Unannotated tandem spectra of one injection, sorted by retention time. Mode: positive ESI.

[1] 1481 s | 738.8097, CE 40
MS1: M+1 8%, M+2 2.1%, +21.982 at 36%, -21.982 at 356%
TOP: 128.9530, 552.8116
HIGH: 628.2932, 710.4070
MID: 507.7666, 527.4030

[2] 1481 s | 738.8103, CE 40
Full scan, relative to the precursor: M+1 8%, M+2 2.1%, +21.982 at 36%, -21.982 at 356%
TOP: 128.9532, 552.8104
MID: 186.9283, 226.1901, 381.2664, 429.2325

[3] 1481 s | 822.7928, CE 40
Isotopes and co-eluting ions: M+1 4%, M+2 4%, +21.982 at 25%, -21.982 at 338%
TOP: 128.9534, 592.8031, 605.7924
HIGH: 636.7965, 710.6095
MID: 133.8457, 407.9639, 552.8113, 605.7057

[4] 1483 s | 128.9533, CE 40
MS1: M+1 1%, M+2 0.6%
TOP: 128.9536
HIGH: 62.9824
LOW: 100.9833, 118.1169

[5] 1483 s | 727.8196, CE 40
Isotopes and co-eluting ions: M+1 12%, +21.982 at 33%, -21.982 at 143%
TOP: 128.9536, 519.8268, 541.8210
HIGH: 710.9651
MID: 84.0657, 185.0087, 220.9720, 506.7696

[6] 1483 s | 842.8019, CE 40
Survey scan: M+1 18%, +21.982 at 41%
TOP: 128.9535, 572.7986, 594.7959
HIGH: 152.8997, 353.4300, 574.1591, 583.7297

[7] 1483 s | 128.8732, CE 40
TOP: 62.9824
MID: 61.9746

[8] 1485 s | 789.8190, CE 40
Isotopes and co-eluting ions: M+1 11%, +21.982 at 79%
TOP: 128.9531, 133.8363, 178.8058, 541.8144
HIGH: 60.9155, 62.0079, 134.0107, 137.0076, 168.0190

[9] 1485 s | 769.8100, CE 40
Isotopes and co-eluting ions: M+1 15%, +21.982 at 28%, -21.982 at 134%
TOP: 128.9536, 552.8075
HIGH: 442.1303, 628.2795, 657.1063, 710.4991, 747.4478
MID: 80.0614, 282.0067, 363.9342, 512.7881

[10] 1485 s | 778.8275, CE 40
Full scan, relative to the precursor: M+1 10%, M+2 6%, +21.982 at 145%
TOP: 128.9536, 486.8380
HIGH: 446.8506, 530.8301, 711.0250
MID: 186.9422, 270.7667, 662.8312, 720.8079, 772.0952

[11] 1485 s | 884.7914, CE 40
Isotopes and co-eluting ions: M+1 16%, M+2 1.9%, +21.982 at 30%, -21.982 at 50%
TOP: 128.9536, 636.7886, 711.0608
HIGH: 68.0836, 186.9282, 226.1957, 552.8093, 592.8050, 605.7856, 628.3428

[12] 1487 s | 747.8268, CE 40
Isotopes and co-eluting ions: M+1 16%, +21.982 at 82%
TOP: 128.9537, 176.7876, 186.9378, 279.2491, 314.7774, 353.4212, 456.2104, 499.8289, 530.8245, 547.8135, 565.9196, 626.3552, 710.6207
HIGH: 53.0728, 60.0010, 72.9352, 316.6583, 376.8589, 617.9961

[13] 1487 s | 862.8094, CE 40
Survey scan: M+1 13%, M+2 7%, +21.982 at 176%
TOP: 552.8087
HIGH: 128.9534, 279.2440, 614.8045, 775.5447
MID: 353.4102, 467.7322

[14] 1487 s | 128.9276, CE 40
TOP: 62.9824
MID: 61.9747, 86.0762

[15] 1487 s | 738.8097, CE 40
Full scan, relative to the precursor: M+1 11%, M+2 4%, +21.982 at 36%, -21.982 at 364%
TOP: 552.8080
HIGH: 128.9533
MID: 52.0255, 226.1989, 628.2762

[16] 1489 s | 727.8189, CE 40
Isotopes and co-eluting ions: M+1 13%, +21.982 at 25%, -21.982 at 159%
TOP: 128.9536, 519.8229, 541.8192
HIGH: 628.3040, 709.9792
MID: 75.9842, 97.9050, 186.9327, 188.2239, 242.2732, 300.3308, 315.1285, 353.4301, 420.3234, 461.6580

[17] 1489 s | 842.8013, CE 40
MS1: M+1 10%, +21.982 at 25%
TOP: 128.9535, 594.7979
HIGH: 50.9862, 99.0773, 107.0147, 353.4333, 363.2765, 529.7499

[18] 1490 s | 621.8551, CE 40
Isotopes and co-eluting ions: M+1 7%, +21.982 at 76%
TOP: 226.1980, 326.7760, 435.8524, 437.3548, 461.6742, 499.0815

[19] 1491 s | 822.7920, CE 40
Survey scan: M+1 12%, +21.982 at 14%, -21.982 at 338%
TOP: 214.8009
HIGH: 128.9537, 592.8018, 605.7875, 636.7847
MID: 59.9696, 69.0098, 147.0595, 206.1599, 546.4468

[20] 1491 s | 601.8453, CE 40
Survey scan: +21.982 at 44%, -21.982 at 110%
TOP: 446.8441
HIGH: 83.9266, 157.0842, 449.0020

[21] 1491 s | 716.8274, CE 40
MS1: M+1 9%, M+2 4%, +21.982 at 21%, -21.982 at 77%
TOP: 128.9535, 486.8381, 499.8291
HIGH: 446.8465, 530.8254
MID: 61.8844, 62.9254, 62.9823, 141.8825, 186.9470, 202.0005, 226.1883, 279.2549, 322.1266, 415.4471, 514.8128, 711.7249

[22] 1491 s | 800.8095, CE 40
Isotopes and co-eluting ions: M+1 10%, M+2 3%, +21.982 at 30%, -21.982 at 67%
TOP: 128.9535, 552.8105
MID: 279.2383, 302.8040, 447.3770, 504.2446, 711.6860

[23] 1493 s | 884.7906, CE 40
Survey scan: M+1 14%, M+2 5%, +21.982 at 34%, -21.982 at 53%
TOP: 128.9540, 592.8024, 636.7943, 642.8966, 710.4758, 710.5940
HIGH: 58.9027, 253.0500, 279.2493, 648.5728

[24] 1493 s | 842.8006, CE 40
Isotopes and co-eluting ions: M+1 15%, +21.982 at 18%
TOP: 128.9531, 276.8317, 710.5778
HIGH: 422.0616

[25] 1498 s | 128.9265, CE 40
TOP: 62.9824
MID: 61.9746, 114.7641, 115.4039

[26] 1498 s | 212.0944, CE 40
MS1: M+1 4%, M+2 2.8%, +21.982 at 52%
TOP: 212.0942
MID: 58.0655, 129.8794, 133.8453, 192.9010, 205.8054

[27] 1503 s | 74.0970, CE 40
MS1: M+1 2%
TOP: 74.0971

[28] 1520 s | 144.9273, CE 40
TOP: 62.9298, 121.9663
MID: 133.8380

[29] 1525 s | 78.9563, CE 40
TOP: 63.9984, 78.9563
HIGH: 61.0115, 66.1063

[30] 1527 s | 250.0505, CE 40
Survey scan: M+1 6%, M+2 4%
TOP: 218.3564, 250.0501
HIGH: 66.6493, 73.6118, 87.6407, 90.5384, 94.5885, 160.9662, 186.9355, 231.4814

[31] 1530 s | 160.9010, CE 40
TOP: 160.9010
HIGH: 53.1972, 66.7606, 66.7769, 71.6741, 88.7530, 97.0514, 100.5317, 120.5077, 128.3969

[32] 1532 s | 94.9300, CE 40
TOP: 94.9300
MID: 53.7034, 66.5228, 68.0503, 69.8110, 75.4177, 82.6948, 88.3535

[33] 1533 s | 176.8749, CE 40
TOP: 176.8752
LOW: 98.9762, 100.0918, 167.9931

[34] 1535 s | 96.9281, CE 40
TOP: 96.9283
HIGH: 73.5039, 88.7494

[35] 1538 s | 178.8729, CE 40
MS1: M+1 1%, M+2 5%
TOP: 178.8730
MID: 90.9684, 120.9716, 127.1343, 133.8449, 157.0806

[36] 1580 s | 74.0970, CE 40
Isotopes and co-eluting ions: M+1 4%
TOP: 74.0970
LOW: 51.1367, 52.6016, 54.9524

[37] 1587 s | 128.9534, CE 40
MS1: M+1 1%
TOP: 128.9535
HIGH: 54.8209, 62.6573, 62.9823, 74.8262, 103.2789

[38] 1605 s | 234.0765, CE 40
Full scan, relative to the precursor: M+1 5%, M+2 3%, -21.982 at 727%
TOP: 144.9931, 218.7419, 234.0766
HIGH: 56.1101, 62.6592, 64.3199, 78.2672

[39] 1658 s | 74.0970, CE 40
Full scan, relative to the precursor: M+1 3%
TOP: 74.0970
LOW: 50.9772, 56.5488

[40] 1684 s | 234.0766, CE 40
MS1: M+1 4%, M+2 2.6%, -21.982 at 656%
TOP: 144.9927, 218.7478, 234.0772
HIGH: 80.0777, 223.0897, 226.1991

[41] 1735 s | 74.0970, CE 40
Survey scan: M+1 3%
TOP: 74.0970
LOW: 56.6774, 68.9785

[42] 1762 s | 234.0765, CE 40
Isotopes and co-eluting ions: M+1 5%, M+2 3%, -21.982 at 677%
TOP: 144.9928, 234.0773
HIGH: 81.9330, 98.8833, 107.8808, 112.0738, 133.0707, 161.1173, 186.9301

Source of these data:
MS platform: Thermo Q Exactive Orbitrap
Run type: medium control
Material: DMEM with 10% fetal bovine serum
Sample: chromatography: HILIC; SeQuant ZIC-pHILIC 5um polymer, 150x2.1mm; group: DON
Title: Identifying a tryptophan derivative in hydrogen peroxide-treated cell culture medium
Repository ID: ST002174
